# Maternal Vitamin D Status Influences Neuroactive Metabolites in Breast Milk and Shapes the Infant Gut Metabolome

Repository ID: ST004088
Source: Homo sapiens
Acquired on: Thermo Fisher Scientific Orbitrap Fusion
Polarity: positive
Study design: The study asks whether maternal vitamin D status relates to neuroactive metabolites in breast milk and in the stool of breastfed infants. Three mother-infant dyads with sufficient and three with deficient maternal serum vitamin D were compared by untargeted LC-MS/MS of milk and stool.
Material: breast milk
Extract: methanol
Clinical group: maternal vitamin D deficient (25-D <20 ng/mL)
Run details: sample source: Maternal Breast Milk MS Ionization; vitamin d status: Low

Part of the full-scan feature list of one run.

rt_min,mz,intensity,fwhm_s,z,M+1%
31.43,146.980,7.9e4,4,-,-
31.43,139.988,6.2e4,11,-,-
31.43,543.408,3.1e4,4,-,-
31.43,523.873,1.9e4,4,-,-
31.43,639.556,1.8e4,3,-,-
31.43,649.544,1.7e4,2,-,-
31.43,500.421,1.6e4,2,-,-
31.43,434.302,1.5e4,5,-,-
31.43,459.386,1.5e4,4,-,-
31.43,503.431,1.3e4,2,1,20
31.43,470.420,1.3e4,4,-,-
31.43,486.387,1.3e4,3,-,-
31.46,111.020,9.6e4,4,-,-
31.46,132.102,2.0e4,10,-,-
31.46,184.986,1.9e4,8,-,-
31.46,160.097,1.9e4,10,-,-
31.46,163.133,1.3e4,2,-,-
31.46,146.980,8.8e4,3,-,-
31.46,112.018,3.8e4,89,-,-
31.46,144.066,2.7e4,10,-,-
31.46,371.301,1.9e4,2,-,-
31.46,102.128,1.2e4,31,-,-
31.50,111.020,9.8e4,4,-,-
31.54,371.301,1.7e4,6,-,-
31.54,595.405,1.3e4,5,-,-
31.55,522.597,2.8e4,2,-,-
31.57,111.020,7.5e4,1,-,-
31.62,146.980,9.1e4,3,-,-
31.62,111.020,8.6e4,6,-,-
31.62,371.301,1.7e4,3,-,-
31.64,547.439,2.0e4,4,-,-
31.64,473.384,1.9e4,7,-,-
31.65,338.342,9.6e4,5,1,25
31.65,609.469,6.9e4,5,1,37
31.65,139.988,6.4e4,6,-,-
31.65,603.482,6.2e4,5,-,-
31.65,550.628,4.6e4,5,1,39
31.65,475.375,3.7e4,4,-,-
31.65,485.384,3.6e4,4,-,-
31.65,615.465,3.3e4,5,1,42
31.65,617.480,3.2e4,5,1,42
31.65,129.055,3.1e4,41,-,-
31.65,543.408,3.0e4,5,1,31
31.65,141.983,3.0e4,72,-,-
31.65,648.540,2.5e4,5,-,-
31.65,522.597,2.4e4,4,1,43
31.65,147.065,2.4e4,15,-,-
31.65,158.154,1.9e4,119,-,-
31.65,531.407,1.9e4,5,1,43
31.65,643.587,1.7e4,5,1,49
31.65,641.478,1.7e4,4,1,37
31.65,639.556,1.6e4,4,1,46
31.65,577.395,1.6e4,10,-,-
31.65,481.262,1.5e4,6,-,-
31.65,156.991,1.5e4,12,-,-
31.65,641.571,1.5e4,5,1,32
31.65,470.420,1.4e4,5,1,43
31.65,426.402,1.4e4,3,-,-
31.65,434.301,1.4e4,6,-,-
31.65,395.304,1.3e4,2,-,-
31.65,595.406,1.3e4,4,-,-
31.65,617.438,1.2e4,6,-,-
31.73,111.020,8.0e4,2,-,-
31.74,146.980,9.5e4,10,-,-
31.77,207.124,3.1e4,25,-,-
31.77,121.966,2.7e4,34,-,-
31.77,125.090,1.6e4,126,-,-
31.77,434.301,1.4e4,3,-,-
31.81,371.301,2.1e4,6,-,-
31.81,247.167,5.9e4,135,-,-
31.81,550.628,3.6e4,8,-,-
31.81,485.384,3.5e4,4,1,31
31.81,604.485,3.0e4,3,-,-
31.81,207.018,2.1e4,76,1,10
31.81,137.025,2.1e4,129,-,-
31.81,545.423,2.0e4,3,1,43
31.81,147.065,1.9e4,2,-,-
31.81,547.439,1.9e4,6,1,46
31.81,434.301,1.7e4,4,-,-
31.81,473.384,1.6e4,8,1,31
31.81,531.408,1.6e4,8,-,-
31.81,639.555,1.4e4,4,-,-
31.81,533.387,1.3e4,3,1,33
31.81,447.381,1.3e4,4,-,-
31.81,365.157,1.3e4,8,-,-
31.82,139.988,6.9e4,21,-,-
31.82,425.399,3.8e4,10,1,34
31.82,459.386,1.8e4,3,-,-
31.82,454.397,1.1e4,3,-,-
31.89,174.076,1.4e4,16,-,-
31.89,309.186,1.2e4,2,-,-
31.90,146.980,9.0e4,3,-,-
31.91,111.021,5.6e4,3,-,-
31.95,643.587,2.3e4,3,1,43
31.95,202.180,2.3e4,5,-,-
31.95,207.018,2.0e4,71,-,-
31.95,577.395,1.5e4,4,-,-
31.95,434.301,1.3e4,3,-,-
31.95,102.128,1.2e4,58,-,-
31.96,261.131,9.9e4,31,-,-
